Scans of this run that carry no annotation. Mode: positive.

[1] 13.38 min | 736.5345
ProductMz:
181.0854 184.0716 209.0725 246.8819 250.1749 461.3185 592.4368 610.4554 611.4483 718.5229 733.5115 736.5341
RA:
3 5 3 4 3 4 6 5 3 6 3 100

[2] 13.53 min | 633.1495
ProductMz:
91.0571 107.0849 109.0696 223.0647 225.0590 226.0492 227.0119 227.0392 256.1440 268.9734 283.0419 285.0049 287.0175 299.0656 300.0635 301.0674 303.0562 326.0365 352.1617 355.0611 357.0700 358.0609 359.0248 360.0202 361.0209 571.4332 633.1516
RA:
2 2 2 6 9 4 2 3 2 3 2 3 5 8 4 6 2 2 2 4 7 5 3 3 4 2 100

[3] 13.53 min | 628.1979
ProductMz:
149.0433 167.0577 207.0332 223.0645 224.0673 225.0457 227.0379 266.9995 281.0528 282.0521 285.0095 286.0125 297.0843 299.0616 300.0629 301.0596 303.0154 341.0171 355.0705 356.0688 357.0683 359.0289 360.0334 361.0224 371.1024 373.0784 429.0923 625.0348
RA:
4 7 11 57 10 34 10 12 12 5 53 9 4 61 15 10 5 10 100 30 21 24 6 8 13 4 5 9

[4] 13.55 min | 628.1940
ProductMz:
167.0559 207.0322 223.0637 224.0648 225.0434 226.0431 227.0385 266.9989 267.9958 281.0519 285.0090 286.0116 287.0063 299.0612 300.0630 301.0593 341.0164 342.0224 355.0699 356.0708 357.0671 359.0272 360.0288 361.0286 371.1000 372.1040 373.0862 429.0882
RA:
8 6 55 13 37 6 4 14 4 12 50 10 6 59 15 6 7 4 100 35 15 27 11 6 15 4 7 7

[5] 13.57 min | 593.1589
ProductMz:
142.9385 147.0672 149.0436 167.0562 221.0867 225.0444 239.0947 240.0933 266.9976 268.0022 268.9879 281.0495 285.0100 286.0095 287.0096 299.0622 300.0608 301.0567 303.0181 312.3220 344.9782 346.9745 355.0678 356.0703 357.0642 400.9901 418.9926 419.9990
RA:
10 13 19 29 14 9 64 13 26 7 6 15 100 30 16 60 19 12 11 6 15 8 45 34 16 7 21 6

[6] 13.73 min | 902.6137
ProductMz:
164.9174 177.1221 191.1075 215.1680 223.0897 236.0873 243.2104 302.1386 321.2583 328.1570 339.2667 340.2656 356.1864 357.2812 358.2854 382.2036 492.2506 492.3105 493.3117 494.3242 510.3210 848.5877 849.6046 866.5854 884.6001 902.6119
RA:
2 3 2 2 2 2 4 2 3 3 15 4 3 6 4 2 4 100 29 5 6 4 2 4 4 4

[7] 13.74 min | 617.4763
ProductMz:
163.1516 211.0945 248.9797 269.9427 287.9441 291.9374 331.9612 333.1680 335.2225 337.2271 339.2485 351.9600 393.9712 455.9889 475.9869 477.9765 540.0080 558.0208 602.0251 615.4493 615.4904 617.4691
RA:
8 9 12 7 9 8 12 9 25 6 47 7 17 20 19 27 54 19 13 8 7 100

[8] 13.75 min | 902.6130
ProductMz:
215.1805 229.1581 236.0896 295.2429 321.2600 322.2607 330.1655 339.2677 340.2687 357.2780 358.2830 492.3095 493.3135 494.3157 510.3235 848.5836 849.5761 866.5920 884.6030 902.6156
RA:
3 3 3 2 6 2 2 14 5 7 3 100 32 7 4 3 2 3 3 3

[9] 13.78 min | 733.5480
ProductMz:
184.0673 482.2852 731.4988 733.5411
RA:
5 5 5 100

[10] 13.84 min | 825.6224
ProductMz:
147.1173 184.0800 201.1689 203.1030 207.1346 227.1827 238.2439 249.1754 255.2063 256.2169 289.2217 339.2714 349.2568 357.2747 379.2942 380.3096 393.2704 397.3099 398.3130 415.3179 753.5665 754.5731
RA:
4 5 2 2 3 4 2 3 4 2 3 2 2 13 3 3 2 100 35 3 4 2

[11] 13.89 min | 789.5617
ProductMz:
86.0973 181.0914 184.0732 185.0739 186.0742 277.2502 357.2815 358.2843 361.1804 397.2668 415.2778 416.3050 786.6003 787.5046 787.6205 789.5633
RA:
2 2 79 5 5 2 5 2 3 9 7 2 4 2 2 100

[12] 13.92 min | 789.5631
ProductMz:
86.0979 124.9979 184.0716 185.0751 195.0942 357.2781 358.2882 359.2885 397.2693 398.2725 415.2833 416.2836 417.2978 786.1851 786.5472 787.1450 789.5632
RA:
1 1 22 2 1 1 1 1 5 1 7 1 1 1 1 1 100

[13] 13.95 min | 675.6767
ProductMz:
95.0873 100.0729 109.1016 111.1170 114.0923 125.0009 128.1055 135.1165 139.1118 149.1337 156.1346 165.1658 177.1633 181.1563 184.0719 184.1714 185.0746 240.2356 268.2596 282.2773 296.3002 303.3073 304.3107 321.3152 322.3220 338.3412 339.3466 340.3698
RA:
3 3 3 6 3 3 4 3 4 9 3 3 3 5 100 3 5 4 3 3 4 11 6 16 6 66 11 3

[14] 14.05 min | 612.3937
ProductMz:
95.0887 123.0411 133.1006 137.0565 177.1264 182.0500 183.0497 184.0474 187.0058 194.0482 196.0664 250.1132 251.1197 514.2975 544.3249 545.3329 546.3184 556.2780 556.3262 557.3337 558.3234 612.3913
RA:
2 2 4 3 2 100 6 5 3 6 14 21 4 2 20 6 5 4 20 10 4 41

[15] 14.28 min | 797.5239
ProductMz:
184.0736 187.1531 203.0305 209.0763 266.2310 305.9753 367.2977 464.2820 519.2898 520.2917 669.3821 795.5093 797.5178
RA:
20 5 6 9 5 9 9 8 25 14 7 6 100

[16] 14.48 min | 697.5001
ProductMz:
104.9942 113.0636 137.1020 211.1262 252.2665 264.2691 282.2766 301.2093 401.2665 402.2658 502.4947 514.4692 520.4625 520.5141 695.5347 697.5042
RA:
5 6 5 6 15 100 18 6 34 6 12 5 5 8 7 31

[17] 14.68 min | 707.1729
ProductMz:
98.0189 167.0443 184.0683 223.0634 225.0512 299.0672 327.2109 337.3195 342.0155 355.0694 356.0772 357.0569 358.0710 359.0347 373.0898 376.0825 431.0815 495.2701 551.3413 607.3868 608.3920 663.4503 664.4662 703.5399 707.1715
RA:
5 4 5 8 6 9 5 4 5 12 7 5 5 7 11 4 5 10 10 7 4 7 4 6 100

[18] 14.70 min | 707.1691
ProductMz:
209.1191 223.0637 224.0641 225.0540 268.9940 281.0504 282.0514 285.0082 287.0061 299.0602 300.0683 301.0616 341.0149 342.0249 343.0158 355.0707 356.0659 357.0677 358.0662 359.0305 359.0712 360.0279 361.0268 362.0298 372.1058 431.0955 432.0816 707.1685
RA:
1 4 2 2 1 1 1 2 2 5 2 3 1 1 1 5 5 7 4 4 2 3 3 1 2 2 1 100

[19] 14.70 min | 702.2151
ProductMz:
149.0460 167.0557 223.0635 224.0643 225.0444 266.9998 281.0516 285.0096 286.0085 287.0089 297.0804 299.0616 300.0614 301.0617 341.0164 355.0699 356.0714 357.0690 359.0280 360.0276 361.0278 371.1018 372.1025 373.0843 429.0861 430.0881 431.0857 445.1185
RA:
9 11 66 14 29 11 13 51 13 6 14 57 16 6 17 100 40 20 58 20 15 20 9 7 22 7 5 6

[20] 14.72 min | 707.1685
ProductMz:
149.0446 167.0551 223.0639 224.0651 225.0460 267.0002 281.0522 283.0513 285.0099 286.0077 287.0067 299.0624 300.0634 301.0618 343.0161 355.0688 356.0699 357.0680 358.0674 359.0297 360.0284 361.0237 362.0249 372.1018 373.0925 431.0876 432.0875 707.1674
RA:
1 1 4 2 2 1 1 1 3 1 3 4 3 3 1 6 5 9 2 2 3 4 1 1 2 3 1 100

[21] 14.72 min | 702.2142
ProductMz:
149.0455 167.0554 207.0325 223.0637 224.0632 225.0435 226.0430 266.9978 281.0511 285.0095 286.0120 287.0094 297.0814 299.0619 300.0627 301.0597 341.0179 355.0695 356.0702 357.0688 359.0284 360.0282 361.0280 371.1007 372.1014 373.0902 429.0880 430.0901
RA:
6 10 5 51 11 26 5 8 16 38 10 4 8 51 14 6 12 100 31 15 46 17 8 19 7 7 15 6

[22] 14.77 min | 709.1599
ProductMz:
357.0676 358.0669 359.0663 551.3120 607.3975 707.0512 707.1678 709.1685
RA:
3 3 2 3 2 3 100 54

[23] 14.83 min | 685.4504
ProductMz:
118.9750 160.1255 223.1312 236.0982 285.0085 299.0445 355.0710 359.0355 655.4585 683.5095
RA:
42 48 43 64 100 44 70 70 64 50

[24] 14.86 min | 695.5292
ProductMz:
137.0615 169.0447 317.2088 323.2541 401.2594 415.2407 417.2286 693.3781 695.5194
RA:
7 5 7 7 12 19 4 4 100

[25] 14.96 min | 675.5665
ProductMz:
115.0706 119.0874 124.9999 147.1154 149.1328 175.1448 177.1277 184.0737 185.0742 187.1459 204.1416 211.1455 215.1789 235.1712 247.1716 261.1848 275.2004 283.2669 309.2664 321.2597 339.2665 355.2702 357.2784 358.2817 359.2796 374.3102 377.2640 673.5114
RA:
6 5 6 11 9 6 9 66 9 7 6 10 7 6 7 8 9 7 6 10 7 15 100 36 7 6 17 14

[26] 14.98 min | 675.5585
ProductMz:
135.1195 147.1137 149.1333 177.1691 184.0724 191.0784 201.1655 207.1323 215.1808 217.2007 221.1514 223.1738 229.1936 235.1732 247.1676 247.2474 248.2439 262.1988 275.1974 297.2610 321.2617 339.2660 355.2639 357.2781 358.2809 377.2632 673.3667 673.4935
RA:
6 6 7 7 67 7 6 7 7 5 13 5 9 6 12 6 6 5 10 5 5 14 6 100 30 7 5 11

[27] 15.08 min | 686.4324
ProductMz:
99.0825 135.1142 193.0887 207.0961 239.0951 292.2633 301.0674 314.2395 326.2862 341.2959 365.1351 684.4387 686.4406
RA:
4 3 4 3 4 4 3 3 3 4 3 3 100

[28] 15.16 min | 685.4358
ProductMz:
685.4349
RA:
100

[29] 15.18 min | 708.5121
ProductMz:
113.0617 156.1277 281.0790 439.2047 440.2046 495.1514 495.2690 496.2714 497.2718 551.3260 552.2357 552.3309 553.3316 607.2202 607.3915 608.3936 609.3978 647.4199 663.4522 664.4541 665.4620 669.4635
RA:
3 3 2 19 6 4 85 37 4 100 3 35 3 3 58 23 7 5 36 18 7 3

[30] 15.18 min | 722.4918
ProductMz:
173.1298 439.1991 495.2662 496.2734 551.2040 551.3273 552.3348 553.3365 607.3930 608.3938 609.3871 663.4509 664.4542 685.4340 686.4359
RA:
2 12 34 9 2 39 13 3 27 10 2 18 4 100 3

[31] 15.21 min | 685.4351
ProductMz:
685.4346
RA:
100

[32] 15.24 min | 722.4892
ProductMz:
439.2015 440.2073 495.2649 496.2678 551.3286 552.3315 553.3287 607.3906 608.3961 609.3953 663.4518 664.4562 685.4340 686.4426
RA:
11 2 48 15 44 16 2 30 14 3 15 6 100 2

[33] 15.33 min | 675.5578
ProductMz:
107.0878 135.1192 147.1142 149.1343 161.1325 163.1460 177.1627 184.0726 193.1183 195.1415 201.1614 215.1795 217.1969 221.1528 229.1953 247.1702 247.2425 261.1827 265.2519 275.2033 283.2615 311.2697 321.2592 339.2721 357.2785 358.2813 435.2839 590.4777
RA:
5 9 5 10 9 8 7 10 5 5 12 6 6 11 6 9 8 13 6 6 5 6 11 10 100 21 10 5

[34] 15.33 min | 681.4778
ProductMz:
113.0602 301.2533 319.2670 363.1762 383.1388 439.2027 440.2045 495.2650 496.2678 497.2683 551.3277 552.3319 553.3249 607.3911 608.3918 609.3952 663.4501 664.4538 665.4644 678.5004 679.5144
RA:
4 7 2 2 6 24 7 100 42 6 87 43 7 53 28 9 33 14 4 6 4

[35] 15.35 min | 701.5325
ProductMz:
182.0517 184.0708 185.0396 205.0827 323.2516 324.2610 401.1711 401.2005 401.2650 402.2694 403.2654 495.2612 496.2686 551.3279 607.3808 663.4554 671.3780 698.5362 699.5490 701.5297
RA:
2 7 2 2 6 2 3 3 100 29 8 6 3 3 2 2 2 11 7 72

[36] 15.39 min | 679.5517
ProductMz:
109.1017 113.0576 121.1004 135.1190 147.1186 149.1353 219.2105 301.2512 302.2514 319.2635 357.2837 358.2792 383.1365 439.2005 440.2066 495.1945 495.2649 496.2668 497.2668 551.3284 552.3322 553.3279 607.3909 608.3922 663.4535 664.4550 665.4590 677.5009
RA:
5 12 5 5 5 5 6 23 5 7 5 10 5 24 7 5 100 39 4 83 30 6 60 21 22 13 4 10

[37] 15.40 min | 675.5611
ProductMz:
113.0584 135.1140 147.1148 149.1338 184.0733 187.1473 201.1709 215.1833 221.1503 229.1945 235.1690 243.1756 243.2107 247.1717 247.2427 248.1723 261.1798 265.2552 275.1943 301.2542 311.2775 321.2556 339.2679 357.2769 358.2798 375.2599 495.2623 590.4780
RA:
8 6 6 8 24 7 6 7 8 6 6 6 7 8 10 6 13 11 7 6 7 10 20 100 27 6 6 5

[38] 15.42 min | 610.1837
ProductMz:
149.0435 167.0533 221.0816 223.0932 239.0947 240.0943 241.0933 267.0022 268.0053 281.0513 285.0054 286.0067 287.0071 299.0620 300.0550 300.0761 344.9737 355.0677 356.0693 357.0638 359.0275 373.0845 400.9741 415.0302 416.9975 418.9886 420.9964 489.0533
RA:
20 42 16 6 72 21 7 25 6 11 34 15 14 41 11 9 10 100 26 17 10 9 13 8 6 26 10 6

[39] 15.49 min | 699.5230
ProductMz:
184.0713 321.2394 322.2402 397.2722 401.2168 401.2662 402.2714 403.2734 415.2497 418.9908 481.1923 483.2203 513.2383 537.2666 569.3010 571.3096 591.3656 597.4891 625.3648 626.3623 627.3756 641.4998 671.3835 681.4225 682.4343 696.5125 697.5119 699.5146
RA:
16 41 10 5 9 100 34 8 7 6 5 8 9 11 15 7 7 7 16 6 6 6 41 10 7 6 10 98

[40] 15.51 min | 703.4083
ProductMz:
184.0703 228.1516 321.2426 322.2411 401.2714 402.2731 441.2184 484.2208 497.2793 498.2627 631.3171 632.3069 645.3719 646.3578 647.3420 669.3554 669.3912 671.2988 671.3833 672.3878 673.3803 685.3910 686.3935 700.5242 701.4208 701.4481 701.5305 703.4103
RA:
14 11 6 8 13 10 6 5 17 5 6 5 21 7 13 5 5 5 100 53 15 9 7 17 7 8 16 62

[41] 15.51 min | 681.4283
ProductMz:
383.1441 439.1976 440.2008 457.1791 479.2380 481.2107 482.2183 495.2640 496.2692 513.2429 514.2404 535.2964 537.2750 538.2851 551.3280 552.3329 569.2999 570.3135 591.3564 594.3424 607.3218 607.3901 608.3909 625.3676 647.4244 663.4522 664.4444 681.4210
RA:
8 32 7 9 6 26 9 100 25 50 14 16 24 9 73 39 44 14 13 5 5 45 21 29 10 19 9 7

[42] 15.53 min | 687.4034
ProductMz:
685.4345
RA:
100

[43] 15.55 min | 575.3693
ProductMz:
124.0080 125.0241 193.2008 196.0444 209.0547 210.0594 237.1106 252.2711 274.1875 334.2380 352.2470 353.2453 475.3529 476.3600 493.3606 573.2676 575.3669
RA:
9 5 5 5 54 8 6 7 5 23 14 5 100 31 9 5 13

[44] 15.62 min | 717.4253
ProductMz:
197.0804 228.1487 309.1277 321.2621 402.2951 414.3014 416.3065 441.2165 481.2389 482.2596 497.2776 498.2877 514.2444 591.3651 613.3409 655.4103 660.3588 669.4055 670.4080 671.4078 672.4143 687.4092 688.4117 702.4002 703.4089 704.4074 715.5310 717.4242
RA:
4 14 4 4 14 9 10 4 5 4 25 5 9 4 6 4 4 100 53 12 4 14 13 99 49 10 8 14

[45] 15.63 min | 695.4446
ProductMz:
215.1799 233.0829 321.2476 347.1410 401.1890 414.2956 423.1758 437.1829 453.1796 479.2337 480.2365 491.2391 495.2677 509.2409 510.2253 510.2571 535.2296 535.2968 536.2941 537.3067 565.3058 591.3585 592.3607 647.4208 648.4247 649.4280
RA:
7 6 11 10 6 7 16 6 14 62 19 10 6 20 6 13 6 100 33 9 6 97 43 51 33 15

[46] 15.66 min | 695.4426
ProductMz:
347.1408 363.1755 367.1038 403.1968 423.1782 424.1679 453.1745 459.2675 479.2367 480.2349 495.2556 509.2502 510.2407 512.2250 519.2537 527.2496 528.2562 535.2993 536.3007 537.3011 583.3234 591.3599 592.3691 593.3594 639.3828 647.4202 648.4266 695.4456
RA:
13 8 7 12 14 8 12 8 66 18 7 11 9 9 7 13 6 99 39 6 11 100 36 7 13 72 29 13

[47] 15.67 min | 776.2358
ProductMz:
149.0445 167.0528 223.0649 224.0611 225.0433 266.9999 281.0499 285.0106 286.0094 297.0848 299.0613 300.0637 301.0587 341.0182 342.0176 355.0694 356.0710 357.0671 359.0276 360.0311 361.0226 371.1021 372.1021 373.0906 415.0380 429.0868 430.0858 445.1227
RA:
9 9 38 9 11 9 12 25 5 8 45 13 7 8 6 100 30 21 43 8 11 33 13 9 6 22 11 8

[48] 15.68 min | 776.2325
ProductMz:
149.0457 167.0550 223.0629 224.0640 225.0425 239.0945 281.0518 285.0090 286.0072 287.0083 297.0818 299.0613 300.0637 301.0601 341.0173 355.0692 356.0711 357.0672 359.0284 360.0291 361.0270 371.1004 372.1002 373.0800 415.0332 429.0901 430.0897 445.1196
RA:
6 14 39 8 20 5 14 27 8 6 9 52 14 7 11 100 32 20 41 15 7 28 11 6 5 20 10 5

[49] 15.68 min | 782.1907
ProductMz:
167.0546 223.0643 225.0452 226.0456 227.0466 268.9976 285.0100 286.0088 287.0054 297.0826 299.0631 300.0614 301.0571 355.0686 356.0711 357.0667 358.0684 359.0316 360.0285 361.0301 362.0363 372.0979 373.1007 375.0973 417.0303 431.0894 432.0819 782.1893
RA:
3 8 3 3 2 2 4 4 3 2 3 6 6 9 10 13 7 4 4 3 2 3 4 2 2 4 3 100

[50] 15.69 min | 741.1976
ProductMz:
147.0633 149.0448 167.0560 168.0559 221.0856 225.0431 239.0969 281.0511 299.0599 300.0608 301.0569 341.0181 344.9734 345.9695 355.0698 359.0281 360.0314 361.0291 415.0339 416.0374 417.0391 429.0852 461.2875 583.3230 591.3649 648.4273 685.4376 739.5443
RA:
6 13 31 7 10 21 26 25 100 25 8 6 14 7 9 38 14 7 20 10 6 8 10 8 8 10 6 23

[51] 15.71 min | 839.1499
ProductMz:
235.0448 285.0323 359.0627 609.2502 647.3920 781.1885 782.1862 783.1218 783.1842 784.1730 784.2001 785.1920
RA:
5 5 5 6 5 100 80 13 53 12 14 7

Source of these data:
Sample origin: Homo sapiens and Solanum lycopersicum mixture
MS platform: maXis
Sample: serum percent: 75; extract: 70/30 methanol/water, SPE Oasis HLB; material: mixture of human serum (NIST SRM 1950), human fecal extracts and tomato seedling extract
Study: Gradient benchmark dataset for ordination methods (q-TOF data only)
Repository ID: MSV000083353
